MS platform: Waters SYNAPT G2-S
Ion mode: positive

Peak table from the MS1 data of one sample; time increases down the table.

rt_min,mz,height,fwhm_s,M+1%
10.60,788.178,4.9e2,4,62
10.63,423.190,8.1e2,14,55
10.63,361.111,4.8e2,11,-
10.69,246.136,4.6e2,13,-
10.70,373.244,2.4e3,13,18
10.75,751.411,7.3e2,6,73
10.75,751.743,6.2e2,8,80
10.80,315.083,8.8e2,26,-
10.80,144.102,7.0e2,34,-
10.80,840.401,5.2e2,13,-
10.82,243.074,1.4e3,14,-
10.82,438.206,4.4e2,7,-
10.83,145.097,1.7e3,15,-
10.83,357.184,7.0e2,19,-
10.85,245.185,6.6e2,18,-
10.85,435.208,5.3e2,13,-
10.85,140.107,4.9e2,16,-
10.87,199.180,5.8e2,22,-
10.89,114.128,1.0e3,16,14
10.89,129.124,5.0e2,22,-
10.90,128.623,2.4e3,21,-
10.90,229.154,5.5e2,18,-
10.94,649.312,1.0e3,5,22
10.95,199.144,7.8e2,19,-
10.95,726.833,7.8e2,9,71
10.95,727.328,5.0e2,10,-
10.95,837.653,4.5e2,11,-
10.97,212.238,5.2e2,29,-
10.97,803.348,4.6e2,4,40
10.99,130.123,1.1e3,14,-
10.99,375.223,1.0e3,7,-
10.99,317.151,5.8e2,23,-
11.01,605.276,1.7e3,15,58
11.01,179.128,7.4e2,23,-
11.01,712.379,5.1e2,5,56
11.01,158.118,5.1e2,20,-
11.01,353.071,4.7e2,5,-
11.02,846.308,1.3e3,11,39
11.02,393.063,6.8e2,8,-
11.02,409.035,5.5e2,7,-
